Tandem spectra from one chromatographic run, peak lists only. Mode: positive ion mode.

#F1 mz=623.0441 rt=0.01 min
pk 289.9448 51; pk 331.9559 79; pk 351.9629 66; pk 393.9731 180; pk 413.9781 125; pk 415.9723 133; pk 455.9868 165; pk 475.9952 174; pk 477.9905 355; pk 540.0068 999; pk 541.0107 107; pk 558.0165 301

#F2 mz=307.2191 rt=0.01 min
pk 104.9819 82; pk 118.9985 225; pk 119.9976 58; pk 121.0143 999; pk 122.0144 121; pk 122.9932 66; pk 123.0117 97; pk 137.0099 667; pk 138.0114 55; pk 153.0047 214; pk 155.0169 59; pk 171.0153 173

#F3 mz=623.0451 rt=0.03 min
pk 331.9550 71; pk 393.9716 185; pk 413.9796 108; pk 415.9722 112; pk 455.9869 175; pk 475.9934 187; pk 477.9907 326; pk 540.0055 999; pk 541.0116 94; pk 558.0154 278

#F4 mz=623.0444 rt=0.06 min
pk 331.9537 74; pk 351.9599 61; pk 393.9707 139; pk 413.9763 97; pk 415.9716 118; pk 455.9884 161; pk 457.9818 44; pk 475.9932 179; pk 477.9910 333; pk 478.9875 43; pk 540.0061 999; pk 541.0073 108; pk 558.0168 287; pk 559.0202 49

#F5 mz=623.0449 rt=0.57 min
pk 289.9437 77; pk 331.9551 101; pk 351.9600 54; pk 353.9555 51; pk 393.9714 187; pk 413.9780 112; pk 415.9731 102; pk 455.9881 198; pk 457.9832 45; pk 475.9937 228; pk 477.9899 388; pk 540.0072 999; pk 541.0067 137; pk 558.0169 319

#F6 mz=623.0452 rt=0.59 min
pk 331.9547 89; pk 351.9589 64; pk 393.9734 203; pk 413.9783 128; pk 415.9741 139; pk 455.9884 174; pk 457.9887 46; pk 475.9931 190; pk 477.9904 345; pk 540.0062 999; pk 541.0090 102; pk 558.0170 316

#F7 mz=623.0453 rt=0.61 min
pk 289.9447 60; pk 331.9539 96; pk 351.9627 57; pk 393.9705 197; pk 395.9700 51; pk 413.9778 115; pk 415.9738 121; pk 455.9892 171; pk 475.9945 203; pk 477.9910 402; pk 540.0070 999; pk 541.0109 97; pk 558.0189 337

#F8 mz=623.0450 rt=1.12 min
pk 331.9553 83; pk 351.9633 65; pk 353.9572 68; pk 393.9724 202; pk 413.9753 129; pk 415.9772 140; pk 455.9886 146; pk 457.9855 63; pk 475.9947 192; pk 477.9894 418; pk 478.9901 61; pk 540.0070 999; pk 541.0088 150; pk 558.0180 331; pk 559.0216 58

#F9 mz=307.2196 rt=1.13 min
pk 104.9849 77; pk 118.9990 183; pk 121.0142 999; pk 122.0146 97; pk 122.9925 67; pk 123.0100 58; pk 137.0085 467; pk 138.0093 105; pk 138.9834 33; pk 139.0084 54; pk 153.0066 236; pk 154.0043 75; pk 155.0000 53; pk 155.0210 140; pk 171.0144 105

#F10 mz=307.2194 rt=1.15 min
pk 104.9819 59; pk 112.9912 43; pk 118.9993 212; pk 121.0147 999; pk 122.0142 98; pk 122.9911 60; pk 123.0106 87; pk 137.0103 576; pk 138.0111 78; pk 138.9891 57; pk 139.0083 55; pk 153.0056 122; pk 155.0185 142; pk 163.1169 37; pk 171.0149 105; pk 184.9525 33; pk 214.9544 34; pk 223.1191 64

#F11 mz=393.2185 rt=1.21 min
pk 114.9550 510; pk 158.9703 307; pk 163.1183 359; pk 166.9606 338; pk 180.9737 681; pk 217.0695 999; pk 221.0573 323; pk 249.0655 328; pk 292.0322 401; pk 299.0826 318; pk 313.0848 312

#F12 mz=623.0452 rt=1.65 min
pk 289.9467 50; pk 331.9544 64; pk 351.9600 65; pk 373.9645 48; pk 393.9712 215; pk 413.9793 104; pk 415.9733 122; pk 455.9872 154; pk 475.9954 189; pk 477.9902 362; pk 540.0054 999; pk 541.0092 137; pk 558.0173 276; pk 559.0202 50

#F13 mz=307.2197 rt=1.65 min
pk 75.0252 48; pk 104.9852 91; pk 114.9523 56; pk 118.9977 275; pk 121.0141 999; pk 122.0149 164; pk 122.9922 72; pk 123.0119 80; pk 137.0087 573; pk 138.0093 123; pk 139.0079 47; pk 139.0279 68; pk 153.0045 312; pk 155.0054 51; pk 171.0137 171; pk 172.0147 57; pk 205.1131 48; pk 219.0685 53

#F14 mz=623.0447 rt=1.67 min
pk 329.9576 47; pk 331.9569 65; pk 351.9594 74; pk 353.9545 51; pk 393.9709 153; pk 395.9678 48; pk 413.9774 91; pk 415.9734 136; pk 455.9865 184; pk 457.9864 50; pk 475.9927 174; pk 477.9904 338; pk 478.9867 59; pk 540.0067 999; pk 541.0081 119; pk 558.0161 313

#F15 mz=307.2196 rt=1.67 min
pk 99.0475 49; pk 104.9833 110; pk 114.9522 40; pk 118.9997 210; pk 120.0012 62; pk 121.0139 999; pk 122.0139 119; pk 123.0117 129; pk 137.0092 670; pk 138.0103 102; pk 138.9884 38; pk 139.0067 37; pk 153.0046 294; pk 154.0051 72; pk 154.9930 44; pk 155.0185 74; pk 171.0132 178; pk 176.9451 37

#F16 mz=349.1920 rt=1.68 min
pk 121.0145 999; pk 162.9817 330; pk 171.0120 206; pk 185.0956 248; pk 206.9340 266; pk 327.0501 206

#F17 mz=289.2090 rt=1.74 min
pk 84.9607 200; pk 104.9832 155; pk 114.9521 269; pk 118.9997 422; pk 121.0136 999; pk 122.0148 126; pk 122.9930 137; pk 132.9630 184; pk 137.0091 874; pk 138.0091 142; pk 138.9942 67; pk 144.9660 123; pk 153.0049 487; pk 155.0170 81; pk 164.9914 94; pk 171.0153 259; pk 174.9530 85; pk 219.0806 66

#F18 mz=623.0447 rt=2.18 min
pk 289.9442 55; pk 331.9549 86; pk 351.9619 60; pk 353.9557 62; pk 393.9720 152; pk 413.9758 87; pk 415.9747 116; pk 455.9900 163; pk 457.9847 57; pk 475.9973 178; pk 477.9903 357; pk 540.0067 999; pk 541.0107 133; pk 558.0181 320

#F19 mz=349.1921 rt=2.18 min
pk 121.0154 999; pk 138.0066 359; pk 153.0034 355; pk 185.0965 355; pk 200.1031 314; pk 260.9693 239

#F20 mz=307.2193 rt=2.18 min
pk 75.0274 39; pk 95.0879 43; pk 104.9840 108; pk 118.9989 160; pk 121.0147 999; pk 122.0154 173; pk 122.9937 85; pk 123.0116 82; pk 137.0092 519; pk 138.9868 39; pk 139.0049 66; pk 153.0045 418; pk 155.0192 77; pk 156.9959 35; pk 171.0159 198; pk 195.0609 30; pk 223.1226 33; pk 241.0359 31

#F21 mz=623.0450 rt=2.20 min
pk 289.9465 51; pk 331.9568 83; pk 351.9561 48; pk 393.9711 170; pk 413.9805 90; pk 415.9740 126; pk 455.9886 173; pk 475.9947 197; pk 477.9911 351; pk 540.0067 999; pk 541.0072 127; pk 558.0167 350

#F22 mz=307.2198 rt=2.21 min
pk 104.9826 35; pk 118.9971 134; pk 119.9984 34; pk 120.9765 32; pk 121.0139 999; pk 122.0125 79; pk 122.9900 63; pk 123.0122 88; pk 131.0019 31; pk 137.0092 664; pk 138.0102 47; pk 139.0047 71; pk 139.0251 62; pk 153.0044 396; pk 155.0195 102; pk 171.0163 108; pk 172.0167 43; pk 221.0872 34

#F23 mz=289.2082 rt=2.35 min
pk 75.0261 120; pk 84.9612 62; pk 104.9823 192; pk 105.9836 64; pk 114.9547 63; pk 118.9990 284; pk 121.0142 999; pk 122.0157 86; pk 122.9925 102; pk 123.0141 53; pk 132.9648 143; pk 137.0087 833; pk 138.0095 131; pk 138.9892 78; pk 153.0034 320; pk 155.0182 230; pk 171.0153 188; pk 172.0207 53

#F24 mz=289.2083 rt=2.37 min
pk 75.0255 86; pk 104.9834 109; pk 118.9992 397; pk 121.0139 999; pk 122.0147 172; pk 122.9928 79; pk 123.0113 159; pk 132.9638 67; pk 137.0096 640; pk 138.0101 104; pk 138.9890 145; pk 153.0038 498; pk 154.0033 87; pk 155.0197 111; pk 156.9990 107; pk 168.9877 71; pk 171.0146 276; pk 172.0175 59

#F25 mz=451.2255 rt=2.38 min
pk 87.0429 281; pk 89.0599 303; pk 102.0681 228; pk 127.0889 307; pk 131.0024 262; pk 133.0871 363; pk 178.0154 221; pk 266.0920 213; pk 272.1722 221; pk 275.1078 292; pk 319.1375 423; pk 393.2110 999; pk 435.2216 561

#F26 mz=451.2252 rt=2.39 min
pk 84.0447 129; pk 89.0606 340; pk 102.0681 327; pk 140.0732 180; pk 147.0684 138; pk 297.0505 111; pk 309.1083 133; pk 319.1384 159; pk 363.1690 168; pk 391.1864 101; pk 393.2070 274; pk 407.1858 143; pk 435.2218 999

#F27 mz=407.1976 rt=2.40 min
pk 71.0504 194; pk 84.9592 711; pk 89.0603 681; pk 114.9508 290; pk 127.0896 282; pk 132.9612 205; pk 144.9606 346; pk 162.9759 202; pk 180.9844 246; pk 219.0752 443; pk 229.0565 550; pk 230.0659 213; pk 230.9928 210; pk 237.0784 219; pk 247.0685 589; pk 265.0780 847; pk 349.1822 415; pk 391.1972 999

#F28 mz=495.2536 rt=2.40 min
pk 73.0313 346; pk 89.0575 195; pk 102.0669 458; pk 110.0719 259; pk 120.0801 256; pk 131.0710 199; pk 133.0887 250; pk 203.0562 285; pk 231.0752 195; pk 237.0890 397; pk 245.0750 202; pk 331.1261 285; pk 437.2356 384; pk 451.2229 202; pk 453.1401 195; pk 471.1518 182; pk 479.2475 999

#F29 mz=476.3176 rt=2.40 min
pk 72.0832 286; pk 89.0599 999; pk 110.0703 316; pk 133.0867 807; pk 188.1480 244; pk 257.0567 195; pk 304.0994 332; pk 329.0462 215; pk 329.1389 211; pk 459.2714 322

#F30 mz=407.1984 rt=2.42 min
pk 84.9610 318; pk 86.0994 132; pk 114.9520 160; pk 132.9639 164; pk 144.9620 273; pk 162.9830 142; pk 180.9918 164; pk 201.0594 169; pk 219.0739 204; pk 229.0580 610; pk 247.0681 355; pk 265.0796 386; pk 275.1081 198; pk 277.1433 145; pk 339.1212 151; pk 349.1834 279; pk 391.1949 999; pk 392.2005 177

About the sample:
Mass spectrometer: maXis
Run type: blank
Data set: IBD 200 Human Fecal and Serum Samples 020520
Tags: human, fecal, IBD
Accession: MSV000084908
